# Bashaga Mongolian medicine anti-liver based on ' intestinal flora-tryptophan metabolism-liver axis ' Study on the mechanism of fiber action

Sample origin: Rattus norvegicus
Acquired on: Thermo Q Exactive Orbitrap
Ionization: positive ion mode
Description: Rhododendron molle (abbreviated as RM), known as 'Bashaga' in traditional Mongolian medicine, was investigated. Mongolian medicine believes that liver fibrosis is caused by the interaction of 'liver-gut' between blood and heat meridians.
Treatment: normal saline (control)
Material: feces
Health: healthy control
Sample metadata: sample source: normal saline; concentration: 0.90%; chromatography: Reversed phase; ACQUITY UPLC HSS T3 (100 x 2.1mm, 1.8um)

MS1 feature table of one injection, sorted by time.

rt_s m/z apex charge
270 255.2108 2.9e5 -
270 387.1829 2.8e5 -
270 425.2750 2.5e5 -
270 261.2214 2.3e5 -
270 243.1381 2.2e5 -
270 213.1487 1.9e5 -
270 470.2392 1.6e5 -
270 384.2383 1.5e5 -
270 557.1660 1.3e5 -
270 365.1950 1.2e5 -
270 591.3166 1.2e5 -
272 387.3583 1.5e6 1
272 457.3315 9.6e5 1
272 259.0967 9.2e5 -
272 482.3303 5.7e5 -
272 197.0812 2.4e5 -
272 231.1593 2.0e5 -
272 289.2528 2.0e5 -
272 289.1800 1.5e5 -
272 237.1850 1.4e5 -
272 478.3382 1.1e5 -
272 381.2259 1.1e5 -
272 121.0652 1.1e5 -
274 271.1154 7.6e5 -
274 349.3216 3.1e5 -
274 331.2270 1.7e5 -
276 473.3266 1.8e6 1
276 361.2851 1.4e6 1
276 288.2899 1.1e6 1
276 379.2958 1.0e6 1
276 391.2846 8.5e5 1
276 293.2113 7.9e5 1
276 427.3210 7.9e5 1
276 455.3159 6.0e5 1
276 258.2429 4.8e5 -
276 351.2153 4.6e5 -
276 630.3329 4.4e5 -
276 363.2168 4.3e5 -
276 354.2126 4.0e5 -
276 356.2668 3.8e5 -
276 237.1487 3.8e5 -
276 441.3732 3.2e5 -
276 319.2269 3.0e5 -
276 423.3623 2.9e5 -
276 409.3104 2.7e5 -
276 473.3629 2.5e5 -
276 635.2875 2.4e5 -
276 437.3415 2.0e5 -
276 349.2006 1.9e5 -
276 313.2736 1.9e5 -
276 263.1644 1.9e5 -
276 253.1437 1.5e5 -
276 431.2794 1.4e5 -
276 197.1173 1.4e5 -
276 127.0505 1.4e5 -
276 130.1542 1.3e5 -
276 325.2374 1.3e5 -
276 245.1537 1.2e5 -
276 415.2843 1.2e5 -
276 451.3209 1.2e5 -
276 179.1433 1.2e5 -
276 339.2170 1.1e5 -
276 347.2219 1.1e5 -
276 429.2621 1.1e5 -
279 373.2740 2.0e6 -
279 275.2008 8.4e5 -
279 441.3368 5.5e5 1
279 525.3040 2.4e5 -
281 163.0392 5.9e5 -
283 242.2844 1.8e6 1
283 363.2531 4.2e5 -
283 314.3055 3.4e5 -
283 464.2838 2.2e5 -
283 256.2636 1.9e5 -
283 251.2008 1.4e5 -
283 133.0651 1.2e5 -
283 269.2112 1.1e5 -
283 547.1962 1.1e5 -
285 378.3118 1.1e6 -
285 387.2532 1.0e6 1
285 456.2809 7.6e5 -
285 165.0913 5.0e5 -
285 354.1913 4.3e5 -
285 251.1643 3.7e5 -
285 461.2362 3.3e5 -
285 723.3773 1.8e5 -
285 293.1860 1.8e5 -
285 439.2539 1.7e5 -
285 317.2883 1.2e5 -
287 132.5315 4.0e5 -
287 108.5180 2.1e5 -
287 122.0716 1.9e5 -
287 127.1121 1.7e5 -
287 398.2302 1.5e5 -
287 296.1446 1.1e5 -
287 269.1748 1.1e5 -
287 109.5158 1.0e5 -
290 405.2639 7.1e5 1
290 163.0756 1.2e5 -
290 214.2532 1.2e5 -
292 316.2849 6.6e5 -
292 255.1341 6.3e5 -
292 423.2746 5.8e5 -
292 480.3538 3.5e5 -
292 288.2534 2.8e5 -
294 313.2374 1.6e6 1
294 353.2303 1.4e6 1
294 295.2269 1.2e6 1
294 439.3210 1.1e6 1
294 413.3741 9.5e5 -
294 309.2789 9.1e5 1
294 475.3423 8.0e5 1
294 593.3336 7.6e5 -
294 382.3315 5.5e5 -
294 323.2583 5.3e5 -
294 381.2617 3.2e5 -
294 776.4599 2.8e5 -
294 382.2222 2.5e5 -
294 421.3101 2.5e5 -
294 121.0288 2.1e5 -
294 341.2689 2.0e5 -
294 484.2812 1.8e5 -
294 229.2721 1.5e5 -
294 407.3310 1.5e5 -
294 231.1383 1.4e5 -
294 429.3369 1.3e5 -
294 154.9838 1.2e5 -
296 256.3000 1.3e6 1
296 228.1961 9.9e5 -
296 425.3416 4.0e5 1
296 232.1334 2.7e5 -
296 250.1780 2.1e5 -
296 193.1590 1.9e5 -
296 211.1696 1.5e5 -
296 393.3149 1.4e5 -
298 483.3169 2.2e5 -
300 500.3432 2.1e6 1
300 363.3007 9.9e5 1
300 471.3473 4.5e5 -
300 381.3115 4.3e5 -
300 385.2376 3.3e5 -
300 505.2986 3.2e5 -
300 433.3316 2.3e5 -
300 600.2862 1.3e5 -
303 298.2743 7.8e5 -
303 280.2636 7.6e5 -
303 489.3579 1.6e5 -
305 412.2546 1.8e6 -
305 295.1906 1.4e6 -
305 412.2332 1.1e6 -
305 192.1385 8.8e5 -
305 277.1801 6.9e5 -
305 277.2164 6.8e5 1
305 404.3274 6.3e5 -
305 272.2586 4.5e5 -
305 688.3740 4.5e5 1
305 412.2907 3.8e5 -
305 307.1755 2.8e5 -
305 195.1020 2.8e5 -
305 403.2842 2.7e5 -
305 453.3366 2.5e5 1
305 417.2098 2.5e5 -
305 409.2566 2.4e5 -
305 307.2268 2.1e5 -
305 493.2930 2.0e5 -
305 115.0507 2.0e5 -
305 327.2896 1.7e5 -
305 393.2255 1.3e5 -
305 327.2170 1.1e5 -
307 324.2019 1.6e6 1
307 223.1331 8.1e5 -
307 329.1574 6.7e5 -
307 407.2794 5.2e5 -
307 693.3296 3.4e5 -
307 112.5200 2.6e5 -
307 427.3573 2.5e5 -
307 110.5190 2.1e5 -
307 229.1589 2.0e5 -
307 429.2615 1.9e5 -
307 351.2530 1.8e5 -
307 417.2459 1.5e5 -
307 444.3561 1.4e5 -
307 170.9810 1.2e5 -
307 154.9971 1.1e5 -
309 447.3108 3.1e5 -
309 199.1807 1.9e5 -
311 139.0181 1.7e6 -
311 288.2899 1.5e6 1
311 519.2780 1.1e6 -
311 123.0407 9.6e5 -
311 423.3624 8.9e5 -
311 412.2461 8.1e5 -
311 459.2843 7.3e5 -
311 148.1334 7.3e5 -
311 184.0032 6.8e5 -
311 200.2472 6.6e5 -
311 393.1698 6.5e5 -
311 531.3664 5.1e5 1
311 459.3103 4.9e5 -
311 529.3505 4.6e5 -
